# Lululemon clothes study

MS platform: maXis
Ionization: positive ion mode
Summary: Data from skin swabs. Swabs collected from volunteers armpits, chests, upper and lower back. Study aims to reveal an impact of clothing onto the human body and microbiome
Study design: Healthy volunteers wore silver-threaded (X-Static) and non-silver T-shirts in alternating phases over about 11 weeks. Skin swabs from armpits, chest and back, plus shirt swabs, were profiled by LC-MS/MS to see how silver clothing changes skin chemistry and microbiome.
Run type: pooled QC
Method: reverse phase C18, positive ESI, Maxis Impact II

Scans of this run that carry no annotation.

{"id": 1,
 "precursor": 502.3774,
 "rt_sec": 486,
 "mz_values": [99.0813, 115.0750, 115.1120, 116.1148, 117.0915, 118.0947, 173.1538, 175.1328, 233.1741, 291.2179],
 "intensity_values": [80, 82, 382, 87, 999, 107, 381, 525, 259, 89]}

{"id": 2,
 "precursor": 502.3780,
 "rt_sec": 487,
 "mz_values": [101.0960, 115.0751, 115.1118, 117.0913, 118.0956, 173.1539, 175.1333, 233.1757, 291.2169, 349.2588],
 "intensity_values": [62, 75, 362, 999, 56, 410, 433, 190, 119, 54]}

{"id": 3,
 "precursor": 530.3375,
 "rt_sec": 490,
 "mz_values": [115.1130, 116.8736, 117.0909, 173.1536, 233.1735, 247.0447, 305.0909, 347.1390, 478.2390, 530.3386],
 "intensity_values": [343, 271, 409, 999, 415, 488, 301, 235, 247, 860]}

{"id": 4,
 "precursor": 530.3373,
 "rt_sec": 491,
 "mz_values": [115.1111, 117.0915, 173.1531, 175.1339, 193.0179, 247.0461, 251.0503, 365.1404, 528.7258, 530.3375],
 "intensity_values": [873, 562, 999, 620, 425, 655, 597, 448, 425, 987]}

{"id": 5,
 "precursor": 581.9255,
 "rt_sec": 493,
 "mz_values": [86.0992, 87.0442, 99.0805, 117.0888, 157.1224, 158.1240, 175.1346, 233.1715, 234.1737, 291.2167],
 "intensity_values": [281, 460, 258, 601, 663, 265, 999, 609, 359, 429]}

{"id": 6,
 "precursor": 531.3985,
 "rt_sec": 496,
 "mz_values": [97.0648, 115.0749, 115.1125, 117.0919, 135.1042, 173.1558, 174.1568, 175.1342, 233.1774, 291.2188],
 "intensity_values": [127, 121, 538, 999, 108, 528, 97, 540, 309, 159]}

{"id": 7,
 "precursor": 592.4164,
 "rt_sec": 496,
 "mz_values": [99.0811, 117.0924, 157.1225, 175.1356, 215.1636, 233.1712, 293.2058, 332.2618, 349.2517, 524.3698],
 "intensity_values": [321, 738, 999, 236, 231, 261, 256, 256, 266, 226]}

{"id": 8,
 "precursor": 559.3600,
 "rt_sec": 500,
 "mz_values": [115.1124, 117.0925, 173.1552, 175.1292, 231.1978, 233.1757, 251.0645, 365.1444, 367.1563, 559.3623],
 "intensity_values": [653, 313, 351, 346, 269, 274, 263, 285, 351, 999]}

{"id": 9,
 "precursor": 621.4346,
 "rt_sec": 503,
 "mz_values": [99.0801, 115.0739, 117.0919, 157.1220, 175.1327, 215.1667, 233.1747, 291.2149, 553.3792, 553.8781],
 "intensity_values": [541, 288, 806, 999, 749, 276, 276, 288, 424, 288]}

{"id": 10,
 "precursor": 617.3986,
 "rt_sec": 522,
 "mz_values": [115.1094, 117.0923, 173.1546, 175.1336, 209.0309, 231.1955, 233.1690, 247.0451, 264.0663, 617.4013],
 "intensity_values": [474, 355, 340, 318, 333, 318, 540, 377, 370, 999]}

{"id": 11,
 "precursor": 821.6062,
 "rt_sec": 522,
 "mz_values": [101.0991, 115.1138, 117.0914, 173.1544, 175.1330, 231.1984, 233.1770, 291.2171, 349.2566, 407.2935],
 "intensity_values": [169, 565, 479, 999, 458, 534, 438, 282, 400, 203]}

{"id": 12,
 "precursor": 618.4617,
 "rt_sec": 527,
 "mz_values": [101.0982, 115.1125, 117.0917, 173.1544, 174.1549, 175.1336, 176.1381, 231.1972, 233.1750, 291.2187],
 "intensity_values": [102, 738, 999, 739, 120, 583, 177, 228, 458, 225]}

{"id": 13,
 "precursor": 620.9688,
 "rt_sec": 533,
 "mz_values": [101.0970, 115.0763, 115.1123, 117.0914, 173.1548, 175.1339, 231.1963, 233.1759, 234.1794, 291.2187],
 "intensity_values": [124, 134, 579, 999, 672, 537, 113, 398, 77, 125]}

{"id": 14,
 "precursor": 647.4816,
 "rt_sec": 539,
 "mz_values": [115.0759, 115.1124, 117.0919, 173.1544, 174.1568, 175.1338, 231.1970, 233.1759, 291.2178, 349.2598],
 "intensity_values": [157, 818, 999, 836, 101, 576, 132, 403, 196, 136]}

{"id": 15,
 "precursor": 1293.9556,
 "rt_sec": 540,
 "mz_values": [115.1117, 117.0909, 173.1545, 191.1654, 231.1980, 232.1985, 249.2078, 289.2393, 347.2798, 1293.9624],
 "intensity_values": [351, 122, 999, 110, 608, 116, 185, 219, 112, 477]}

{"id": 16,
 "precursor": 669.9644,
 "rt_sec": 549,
 "mz_values": [99.0763, 115.0761, 116.1154, 173.1542, 214.1554, 307.2427, 505.3372, 658.4731, 667.4941, 669.9695],
 "intensity_values": [181, 181, 187, 368, 258, 165, 280, 198, 198, 999]}

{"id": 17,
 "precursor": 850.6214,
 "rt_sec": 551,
 "mz_values": [101.1005, 115.1110, 117.0918, 173.1193, 173.1543, 175.1059, 175.1336, 231.1970, 233.1751, 582.4506],
 "intensity_values": [256, 464, 623, 240, 999, 312, 431, 320, 408, 240]}

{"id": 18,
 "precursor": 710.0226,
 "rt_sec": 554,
 "mz_values": [115.1133, 117.0912, 173.1510, 191.1614, 706.4737, 706.9838, 707.4746, 707.9755, 708.4707, 710.0319],
 "intensity_values": [999, 504, 369, 450, 963, 594, 414, 504, 387, 846]}

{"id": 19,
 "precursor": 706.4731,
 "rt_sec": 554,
 "mz_values": [115.1117, 117.0949, 173.1536, 174.1716, 175.1348, 177.1489, 231.2012, 234.1691, 608.7718, 706.4695],
 "intensity_values": [934, 363, 487, 246, 305, 415, 804, 266, 292, 999]}

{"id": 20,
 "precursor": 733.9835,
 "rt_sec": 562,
 "mz_values": [102.1001, 115.1146, 117.0877, 175.1428, 209.0340, 233.1745, 249.0491, 420.1969, 521.3047, 728.0984],
 "intensity_values": [646, 705, 705, 803, 607, 999, 548, 744, 588, 666]}

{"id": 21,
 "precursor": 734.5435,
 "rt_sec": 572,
 "mz_values": [115.0763, 115.1120, 117.0910, 173.1550, 175.1329, 176.1381, 231.1953, 233.1781, 291.2191, 349.2601],
 "intensity_values": [251, 936, 999, 937, 624, 167, 462, 458, 286, 179]}

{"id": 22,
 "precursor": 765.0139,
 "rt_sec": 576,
 "mz_values": [115.1133, 117.0925, 173.1538, 175.1376, 231.1856, 762.0325, 762.5247, 763.0137, 763.5056, 765.0179],
 "intensity_values": [284, 250, 204, 155, 117, 182, 155, 155, 159, 999]}

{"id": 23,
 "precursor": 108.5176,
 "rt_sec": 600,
 "mz_values": [87.0057, 89.9616, 90.9446, 91.0073, 93.9623],
 "intensity_values": [999, 946, 500, 920, 762]}

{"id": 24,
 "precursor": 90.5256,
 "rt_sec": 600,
 "mz_values": [88.0239, 88.0845, 90.5246],
 "intensity_values": [999, 279, 344]}
